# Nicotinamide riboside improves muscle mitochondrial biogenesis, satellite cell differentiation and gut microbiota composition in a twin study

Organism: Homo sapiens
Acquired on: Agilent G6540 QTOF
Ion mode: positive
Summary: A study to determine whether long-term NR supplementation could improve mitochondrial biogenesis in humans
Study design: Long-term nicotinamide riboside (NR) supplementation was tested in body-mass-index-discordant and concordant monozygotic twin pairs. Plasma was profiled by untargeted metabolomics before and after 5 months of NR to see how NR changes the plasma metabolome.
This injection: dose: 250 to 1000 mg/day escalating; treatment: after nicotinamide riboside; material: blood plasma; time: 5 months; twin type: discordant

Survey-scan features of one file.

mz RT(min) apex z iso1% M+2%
152.072 5.49 4.9e2 - - -
425.367 5.49 4.2e2 - - -
502.200 5.50 7.2e2 - - -
413.084 5.51 1.4e3 - - -
266.172 5.51 1.2e3 - - -
82.944 5.51 5.7e2 - - -
923.012 5.51 4.9e2 - - -
474.185 5.51 4.6e2 - - -
615.487 5.51 3.8e2 - - -
391.102 5.52 1.7e3 - - -
140.069 5.52 1.3e3 - - -
376.297 5.52 8.4e2 - - -
367.140 5.52 6.6e2 - - -
256.176 5.52 5.5e2 - - -
226.187 5.52 4.9e2 - - -
406.329 5.53 1.1e3 - - -
412.087 5.53 5.9e2 - - -
146.081 5.53 5.3e2 - - -
390.105 5.53 5.1e2 - - -
502.198 5.53 4.9e2 - - -
362.330 5.53 4.0e2 - - -
161.092 5.54 7.7e2 - - -
202.069 5.54 5.4e2 - - -
198.156 5.54 4.3e2 - - -
171.184 5.55 4.3e2 - - -
309.227 5.55 3.9e2 - - -
173.129 5.56 1.3e3 - - -
143.081 5.57 2.0e3 - - -
231.084 5.57 6.4e2 - - -
212.174 5.57 4.7e2 - - -
383.392 5.58 5.9e2 - - -
378.324 5.58 5.3e2 - - -
158.091 5.58 4.1e2 - - -
113.071 5.58 4.0e2 - - -
281.196 5.58 3.7e2 - - -
441.997 5.59 1.7e3 - - -
251.037 5.59 1.7e3 - - -
463.978 5.59 1.4e3 - - -
567.010 5.59 9.5e2 - - -
278.125 5.59 9.3e2 - - -
670.044 5.59 8.8e2 - - -
143.048 5.59 7.4e2 - - -
435.323 5.59 6.2e2 - - -
187.058 5.59 6.2e2 - - -
209.138 5.59 3.7e2 - - -
316.983 5.60 2.0e3 - - -
382.378 5.60 1.4e3 - - -
212.103 5.60 9.5e2 - - -
185.960 5.60 6.7e2 - - -
392.288 5.60 5.7e2 - - -
443.993 5.60 4.6e2 - - -
312.326 5.61 4.2e2 - - -
213.145 5.61 4.2e2 - - -
228.194 5.63 1.0e3 - - -
243.288 5.63 6.5e2 - - -
513.417 5.63 3.8e2 - - -
208.133 5.64 6.6e2 - - -
664.455 5.64 5.3e2 - - -
199.129 5.65 1.9e3 - - -
230.096 5.65 5.6e2 - - -
237.166 5.65 5.3e2 - - -
352.896 5.65 4.8e2 - - -
272.233 5.65 4.7e2 - - -
294.939 5.66 1.5e3 - - -
90.977 5.66 1.4e3 - - -
105.042 5.66 1.1e3 - - -
140.068 5.66 1.1e3 - - -
216.924 5.66 9.7e2 - - -
199.630 5.66 8.7e2 - - -
450.317 5.66 5.0e2 - - -
559.518 5.66 4.6e2 - - -
158.964 5.67 1.5e3 - - -
362.926 5.67 1.3e3 - - -
173.079 5.67 1.1e3 - - -
203.054 5.67 9.9e2 - - -
144.064 5.67 9.9e2 - - -
571.460 5.67 6.5e2 - - -
414.271 5.67 4.4e2 - - -
333.299 5.67 4.1e2 - - -
211.143 5.67 4.1e2 - - -
235.129 5.68 4.9e2 - - -
127.051 5.68 3.8e2 - - -
189.125 5.69 8.3e2 - - -
195.185 5.69 5.8e2 - - -
378.327 5.69 4.4e2 - - -
281.196 5.69 4.2e2 - - -
283.175 5.69 4.0e2 - - -
361.019 5.69 4.0e2 - - -
785.534 5.70 6.1e2 - - -
203.102 5.71 8.4e2 - - -
80.947 5.71 8.3e2 - - -
171.150 5.71 4.7e2 - - -
436.342 5.71 3.9e2 - - -
708.505 5.71 3.8e2 - - -
383.398 5.72 7.4e2 - - -
317.056 5.72 6.3e2 - - -
57.033 5.72 5.7e2 - - -
56.049 5.73 1.1e3 - - -
664.460 5.73 6.5e2 - - -
138.058 5.73 4.7e2 - - -
251.183 5.74 6.1e2 - - -
479.217 5.74 3.7e2 - - -
310.311 5.75 1.9e3 1 29 -
784.527 5.75 9.1e2 - - -
226.159 5.75 8.2e2 - - -
308.295 5.75 6.8e2 - - -
114.055 5.75 5.0e2 - - -
237.233 5.76 5.4e2 - - -
89.060 5.76 4.0e2 - - -
136.049 5.77 1.7e3 - - -
114.066 5.77 1.0e3 - - -
148.097 5.77 5.4e2 - - -
316.318 5.77 4.4e2 - - -
170.033 5.78 9.3e2 - - -
212.148 5.78 7.6e2 - - -
794.524 5.78 5.8e2 - - -
306.003 5.78 4.7e2 - - -
173.078 5.78 3.9e2 - - -
157.170 5.79 1.5e3 - - -
262.039 5.79 7.1e2 - - -
351.329 5.79 4.2e2 - - -
123.055 5.79 4.1e2 - - -
322.287 5.80 6.2e2 - - -
90.935 5.80 6.1e2 - - -
203.065 5.80 6.0e2 - - -
223.154 5.80 5.1e2 - - -
675.674 5.80 3.7e2 - - -
614.483 5.81 1.0e3 - - -
195.185 5.81 6.1e2 - - -
664.453 5.81 5.0e2 - - -
212.104 5.83 1.2e3 - - -
146.081 5.83 5.1e2 - - -
157.132 5.83 4.4e2 - - -
702.536 5.83 4.0e2 - - -
203.102 5.84 9.7e2 - - -
158.154 5.84 7.4e2 - - -
428.339 5.84 6.3e2 - - -
243.207 5.84 4.7e2 - - -
336.319 5.84 4.7e2 - - -
295.214 5.84 4.5e2 - - -
416.147 5.84 4.0e2 - - -
138.058 5.85 6.3e2 - - -
114.055 5.85 6.3e2 - - -
141.065 5.85 5.3e2 - - -
145.075 5.85 4.9e2 - - -
428.387 5.85 4.4e2 - - -
644.495 5.85 4.3e2 - - -
134.019 5.85 4.2e2 - - -
322.283 5.85 4.0e2 - - -
80.948 5.85 3.8e2 - - -
86.060 5.86 1.6e3 - - -
161.092 5.86 8.6e2 - - -
199.132 5.86 7.7e2 - - -
269.163 5.86 7.0e2 - - -
189.089 5.86 6.7e2 - - -
453.397 5.86 6.2e2 - - -
162.077 5.86 4.2e2 - - -
244.191 5.87 8.4e2 - - -
226.186 5.87 4.8e2 - - -
280.142 5.88 5.2e2 - - -
237.170 5.88 4.8e2 - - -
196.126 5.88 4.5e2 - - -
150.113 5.89 1.0e3 - - -
527.436 5.89 7.2e2 - - -
279.160 5.89 5.1e2 - - -
453.393 5.89 3.9e2 - - -
198.087 5.90 1.5e3 - - -
512.415 5.90 1.3e3 - - -
380.337 5.90 1.1e3 - - -
227.175 5.90 9.3e2 - - -
791.514 5.90 8.1e2 - - -
145.985 5.90 5.5e2 - - -
336.321 5.90 4.9e2 - - -
132.101 5.91 1.3e3 - - -
173.030 5.91 7.2e2 - - -
151.048 5.91 6.4e2 - - -
312.327 5.91 5.0e2 - - -
469.390 5.92 5.3e2 - - -
134.966 5.92 5.2e2 - - -
152.116 5.92 5.0e2 - - -
242.221 5.93 5.6e2 - - -
173.077 5.93 5.0e2 - - -
262.253 5.93 4.0e2 - - -
162.123 5.93 3.9e2 - - -
129.102 5.94 9.1e2 - - -
193.143 5.94 7.8e2 - - -
565.566 5.94 6.2e2 - - -
189.086 5.94 5.7e2 - - -
111.055 5.94 5.3e2 - - -
309.224 5.94 4.8e2 - - -
266.222 5.94 3.9e2 - - -
261.145 5.95 9.6e2 - - -
148.097 5.95 8.9e2 - - -
210.160 5.95 6.8e2 - - -
784.527 5.95 4.2e2 - - -
182.985 5.95 4.1e2 - - -
378.321 5.95 3.9e2 - - -
280.239 5.95 3.7e2 - - -
288.290 5.96 1.4e3 - - -
330.237 5.96 4.9e2 - - -
